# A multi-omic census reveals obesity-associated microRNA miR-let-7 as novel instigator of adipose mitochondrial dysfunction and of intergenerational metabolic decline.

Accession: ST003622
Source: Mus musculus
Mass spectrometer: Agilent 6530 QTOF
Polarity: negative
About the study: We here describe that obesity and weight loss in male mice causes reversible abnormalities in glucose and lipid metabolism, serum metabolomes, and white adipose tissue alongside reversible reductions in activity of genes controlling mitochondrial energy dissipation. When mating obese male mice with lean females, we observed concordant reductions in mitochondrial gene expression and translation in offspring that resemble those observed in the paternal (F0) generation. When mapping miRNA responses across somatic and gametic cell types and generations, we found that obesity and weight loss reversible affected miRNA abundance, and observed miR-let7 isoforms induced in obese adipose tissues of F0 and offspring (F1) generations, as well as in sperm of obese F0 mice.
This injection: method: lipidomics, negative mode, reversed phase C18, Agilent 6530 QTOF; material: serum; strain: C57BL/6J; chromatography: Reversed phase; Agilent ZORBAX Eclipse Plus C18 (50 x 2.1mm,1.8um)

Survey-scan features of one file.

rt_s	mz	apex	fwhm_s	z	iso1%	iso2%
58	529.331	6.0e3	7	1	38	-
58	253.034	3.9e3	18	-	-	-
58	469.031	3.0e3	15	-	-	-
58	269.095	3.0e3	7	-	-	-
60	127.004	1.3e4	30	-	-	-
60	540.330	6.3e3	5	1	29	-
60	101.005	2.9e3	16	-	-	-
60	171.030	4.0e4	20	1	7	-
60	319.206	3.8e3	4	-	-	-
61	157.003	5.1e3	12	-	-	-
61	179.058	3.9e3	17	-	-	-
61	475.219	3.0e3	12	-	-	-
61	303.161	3.8e3	7	-	-	-
61	237.152	3.2e3	5	-	-	-
62	221.157	4.6e3	9	-	-	-
62	587.367	1.9e4	7	1	33	11
62	181.074	4.7e3	24	-	-	-
62	216.937	4.0e3	34	-	-	-
63	89.027	7.9e3	22	-	-	-
63	742.355	3.7e3	10	1	41	-
63	476.280	1.8e4	10	-	-	-
63	660.351	1.5e4	10	1	38	13
63	736.338	4.5e3	10	1	37	-
63	586.363	4.4e3	7	-	-	-
63	558.289	3.2e3	7	-	-	-
64	578.348	2.7e5	8	1	30	6
64	1097.676	5.5e3	5	1	70	31
64	1121.677	4.3e3	6	1	73	22
64	504.311	3.6e3	8	-	-	-
64	626.347	4.6e4	9	1	34	-
64	500.284	2.9e4	6	1	29	7
64	582.288	4.3e3	8	-	-	-
65	602.348	1.0e5	9	1	35	-
65	343.231	3.6e3	6	-	-	-
65	581.350	3.4e3	10	-	-	-
65	708.352	3.1e3	9	1	48	-
65	524.280	3.1e4	8	1	34	-
65	543.338	3.0e4	6	1	30	7
65	197.157	2.0e4	5	1	13	-
65	279.161	8.2e3	6	1	22	-
65	684.351	6.2e3	10	1	46	-
65	606.288	4.5e3	8	1	35	-
66	542.340	7.5e3	7	-	-	-
66	250.147	3.6e3	5	-	-	-
66	477.283	5.6e3	10	1	25	-
67	351.218	3.9e3	7	-	-	-
67	277.187	3.8e3	23	-	-	-
67	309.178	3.6e3	26	1	22	38
67	566.344	3.0e3	7	1	42	-
67	445.202	1.9e4	40	1	27	-
67	1287.015	4.0e3	5	1	36	-
68	269.215	8.5e3	7	1	15	-
68	291.201	3.9e3	24	-	-	-
68	400.149	3.5e3	34	-	-	-
69	485.287	7.3e3	6	1	37	-
69	499.310	4.7e4	6	-	-	-
69	498.314	1.1e4	6	-	-	-
70	387.182	3.4e3	5	1	26	-
71	223.173	5.8e4	10	1	16	-
71	1131.680	5.5e3	5	1	54	22
71	234.979	4.0e3	20	-	-	-
71	630.367	4.0e3	7	-	-	-
71	554.349	6.6e5	6	1	30	6
71	636.350	3.0e4	7	1	35	10
71	1049.678	2.8e4	5	1	54	19
71	305.177	2.0e4	7	1	17	-
71	712.344	1.0e4	7	1	36	-
71	530.305	4.7e3	9	-	-	-
71	1545.007	3.6e3	4	1	82	40
71	614.366	3.0e3	7	1	55	-
72	480.311	8.8e3	7	-	-	-
72	718.357	5.5e3	9	-	-	-
72	232.978	3.2e3	30	-	-	-
72	608.321	3.2e3	7	1	50	-
73	455.284	5.2e4	6	1	28	-
73	454.288	1.3e4	7	-	-	-
73	628.362	4.0e3	14	-	-	-
73	292.032	3.1e3	15	-	-	-
73	301.006	3.0e3	29	-	-	-
73	1075.692	4.7e3	8	1	56	23
74	1594.013	3.5e3	5	1	43	-
74	218.935	3.2e3	37	-	-	-
75	586.342	4.0e3	8	-	-	-
75	317.176	3.7e3	6	-	-	-
75	668.342	3.7e3	6	-	-	-
75	452.280	2.9e4	6	1	29	-
75	235.173	1.6e4	5	1	17	-
75	604.361	1.5e4	16	1	34	-
75	534.285	4.5e3	6	1	32	-
76	113.074	3.2e3	15	-	-	-
77	411.259	2.8e4	6	1	22	-
77	410.262	7.1e3	6	-	-	-
77	295.230	4.3e3	6	-	-	-
78	624.318	4.0e3	6	1	39	-
78	513.326	3.6e3	8	-	-	-
79	199.173	3.0e4	5	1	15	-
79	542.317	3.7e3	7	-	-	-
80	662.366	1.3e4	8	-	-	-
80	281.176	7.0e3	5	1	17	-
80	580.364	1.9e5	7	1	31	7
80	211.173	3.1e3	7	1	19	-
81	738.354	4.2e3	8	1	40	15
81	568.343	3.9e3	4	1	41	-
81	506.326	3.0e3	7	1	44	-
81	663.369	5.2e3	8	1	33	-
81	744.369	3.9e3	8	1	44	-
82	367.234	3.0e3	8	1	27	-
82	319.192	3.9e4	5	1	20	-
82	299.261	5.2e3	8	-	-	-
82	499.303	3.0e3	9	-	-	-
83	237.189	1.8e5	5	1	16	2
83	489.279	1.6e4	7	1	30	8
83	401.195	1.1e4	5	1	22	-
83	498.293	4.2e3	7	-	-	-
83	271.230	6.3e3	9	-	-	-
83	483.198	3.4e3	7	1	34	-
84	469.299	3.4e3	11	-	-	-
84	478.295	8.2e3	7	1	33	-
88	353.213	4.0e3	4	1	26	-
88	568.359	6.8e3	11	1	31	-
91	473.284	1.3e4	6	1	29	11
91	474.285	3.9e3	7	1	36	-
97	249.188	1.2e4	6	1	19	-
98	489.279	1.3e4	7	1	35	9
98	297.246	4.6e3	9	-	-	-
99	225.189	4.2e4	12	1	15	-
99	307.191	7.3e3	12	1	23	-
101	421.159	3.3e3	40	-	-	-
104	341.272	4.5e3	6	1	26	-
107	355.230	5.9e3	6	1	24	-
110	275.204	3.4e3	6	-	-	-
111	664.382	1.3e4	8	1	37	10
111	746.385	4.4e3	9	1	39	-
111	582.379	1.7e5	7	1	30	6
111	413.293	1.8e4	7	1	28	-
112	740.369	4.0e3	9	1	45	15
113	251.205	9.1e3	7	1	18	-
118	499.174	4.4e3	59	-	-	-
118	480.312	1.0e4	7	1	29	7
124	608.393	5.5e3	8	-	-	-
127	227.205	1.5e5	7	1	16	2
127	309.207	2.5e4	7	1	19	5
127	391.210	8.2e3	7	1	23	-
127	473.214	4.5e3	6	1	20	-
135	248.964	4.8e3	91	-	-	-
137	359.223	1.2e4	10	1	22	-
137	389.291	3.0e3	45	1	42	-
138	277.220	8.8e4	9	1	20	-
138	441.232	4.0e3	8	1	36	-
141	301.220	7.3e3	8	-	-	-
145	657.216	3.7e3	8	-	-	-
145	389.195	5.7e3	8	1	22	-
146	529.425	1.2e4	5	1	34	9
146	365.234	3.3e3	8	1	29	-
146	253.221	8.4e5	7	1	17	-
146	335.223	1.2e5	7	1	20	4
146	417.226	3.6e4	7	1	24	7
146	499.227	1.4e4	7	1	31	6
146	611.428	9.5e3	5	1	41	12
146	411.209	7.4e3	7	-	-	-
146	493.212	6.4e3	7	1	32	16
146	693.431	4.9e3	5	1	43	-
146	351.199	3.5e3	7	-	-	-
147	465.306	5.6e4	8	1	33	11
147	415.308	1.8e4	7	1	27	-
147	581.231	5.4e3	9	1	28	12
147	575.214	4.2e3	8	1	33	14
147	547.309	9.3e3	8	1	34	14
147	338.201	4.5e3	8	1	37	-
147	391.263	3.2e3	7	-	-	-
157	323.223	3.6e3	6	1	20	-
158	241.220	1.9e4	7	1	19	-
159	499.177	4.0e3	9	-	-	-
159	467.320	3.9e3	8	-	-	-
160	421.160	4.0e3	42	-	-	-
161	309.179	4.0e3	46	-	-	-
162	695.312	6.7e3	6	1	41	10
163	734.503	5.6e3	5	1	51	-
166	607.247	6.4e3	6	1	30	-
166	415.213	5.9e3	4	1	28	-
166	364.217	5.8e3	6	1	28	-
166	665.446	3.5e3	3	-	-	-
166	347.221	3.1e3	5	-	-	-
167	279.237	1.4e6	5	1	20	2
167	361.239	2.1e5	5	1	22	4
167	736.520	7.9e4	5	1	45	16
167	581.456	2.7e4	4	1	43	9
167	663.459	2.1e4	4	1	42	-
167	525.244	1.7e4	6	1	30	-
167	745.461	8.8e3	4	1	49	19
167	437.224	8.5e3	6	1	30	-
167	818.521	6.2e3	6	1	54	22
167	377.213	5.9e3	5	1	24	-
167	601.230	4.4e3	6	1	33	-
167	827.464	4.1e3	4	1	44	-
167	443.241	6.0e4	5	1	22	-
167	519.227	6.8e3	6	1	33	20
167	391.249	4.1e3	8	1	29	-
167	683.232	3.4e3	8	1	36	-
167	793.462	3.1e3	5	1	72	26
